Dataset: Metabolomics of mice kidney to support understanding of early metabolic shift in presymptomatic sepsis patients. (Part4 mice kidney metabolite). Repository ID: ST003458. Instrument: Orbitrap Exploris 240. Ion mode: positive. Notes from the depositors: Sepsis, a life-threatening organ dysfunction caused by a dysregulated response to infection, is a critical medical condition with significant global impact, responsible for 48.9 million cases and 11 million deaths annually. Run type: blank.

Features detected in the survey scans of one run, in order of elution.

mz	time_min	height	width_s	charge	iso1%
111.080	6.62	1.1e5	40	-	-
462.291	6.64	1.4e5	3	-	-
358.244	6.64	1.2e5	3	-	-
314.175	6.64	1.2e5	3	-	-
548.292	6.64	9.8e4	3	-	-
136.076	6.64	7.0e4	6	-	-
209.078	6.64	6.3e4	38	-	-
168.066	6.64	5.1e4	4	-	-
154.086	6.64	2.6e4	25	-	-
334.223	6.65	3.3e5	3	1	21
262.165	6.65	2.8e5	3	-	-
284.147	6.65	6.3e4	3	-	-
144.102	6.65	5.3e4	51	-	-
200.165	6.65	2.9e4	12	-	-
99.055	6.65	2.6e4	37	-	-
160.133	6.66	1.7e5	4	-	-
350.254	6.66	1.4e5	4	-	-
212.118	6.66	1.3e5	4	-	-
97.101	6.66	8.0e4	6	-	-
244.154	6.66	6.5e4	8	-	-
152.071	6.66	5.4e4	91	-	-
162.055	6.66	3.5e4	4	-	-
326.269	6.66	3.0e4	79	-	-
220.935	6.66	2.8e4	23	-	-
346.009	6.66	2.7e4	26	-	-
534.312	6.67	3.3e5	3	-	-
198.160	6.67	2.6e5	3	-	-
199.126	6.67	2.3e5	21	-	-
142.123	6.67	1.2e5	4	-	-
213.160	6.67	9.0e4	59	-	-
248.113	6.67	5.3e4	18	-	-
140.107	6.67	4.0e4	4	-	-
386.239	6.67	3.7e4	8	-	-
181.116	6.67	3.6e4	17	-	-
176.143	6.67	2.9e4	10	-	-
253.116	6.68	2.2e5	3	-	-
143.107	6.68	2.1e5	23	-	-
186.112	6.68	1.5e5	4	-	-
231.134	6.68	6.1e4	5	-	-
285.094	6.68	3.2e4	14	-	-
142.165	6.68	2.5e4	6	-	-
416.249	6.70	2.3e5	3	-	-
268.176	6.70	3.8e4	3	-	-
181.086	6.70	3.0e4	11	-	-
267.180	6.71	3.4e5	4	1	10
165.091	6.71	1.8e5	5	-	-
506.317	6.71	1.3e5	3	-	-
284.207	6.71	4.3e4	3	-	-
481.818	6.71	3.4e4	22	-	-
134.081	6.71	2.7e4	80	-	-
141.031	6.71	2.6e4	44	-	-
145.967	6.71	2.6e4	73	-	-
236.165	6.71	2.4e4	4	-	-
185.117	6.72	2.5e5	5	-	-
356.192	6.72	1.3e5	3	-	-
148.039	6.72	9.3e4	5	-	-
149.117	6.72	6.8e4	3	-	-
170.021	6.72	4.8e4	4	-	-
168.110	6.72	3.8e4	8	-	-
152.969	6.72	3.7e4	90	-	-
317.121	6.72	3.4e4	10	-	-
386.780	6.72	3.0e4	75	-	-
355.289	6.72	2.6e4	8	-	-
257.211	6.72	2.4e4	19	-	-
73.065	6.73	2.0e5	7	-	-
129.091	6.73	9.8e4	5	-	-
173.078	6.73	4.2e4	49	-	-
85.028	6.73	3.6e4	41	-	-
280.139	6.73	3.6e4	13	-	-
241.216	6.73	3.4e4	80	-	-
186.149	6.74	4.7e5	3	-	-
306.191	6.74	4.5e5	3	-	-
578.339	6.74	1.8e5	3	-	-
194.025	6.74	1.5e5	3	-	-
271.115	6.74	1.1e5	4	-	-
240.181	6.74	6.7e4	3	-	-
253.068	6.74	5.5e4	22	-	-
227.022	6.74	4.4e4	8	-	-
156.138	6.74	3.0e4	24	-	-
123.117	6.75	3.3e5	3	-	-
209.115	6.75	3.3e5	3	-	-
310.150	6.75	3.1e5	5	-	-
169.122	6.75	1.3e5	6	-	-
235.094	6.75	3.6e4	6	-	-
331.889	6.75	2.6e4	24	-	-
288.180	6.75	2.5e4	6	-	-
460.275	6.76	2.4e5	3	-	-
183.101	6.76	1.9e5	6	-	-
550.344	6.76	1.0e5	3	-	-
230.183	6.76	6.7e4	346	-	-
430.265	6.76	3.4e4	5	-	-
185.128	6.76	3.2e4	40	-	-
272.186	6.76	2.7e4	6	-	-
233.102	6.78	3.7e5	5	1	10
293.123	6.78	2.0e5	5	-	-
331.079	6.78	7.6e4	6	-	-
324.165	6.78	6.8e4	5	-	-
201.160	6.78	5.3e4	3	-	-
114.055	6.78	5.1e4	93	-	-
221.115	6.78	3.6e4	3	-	-
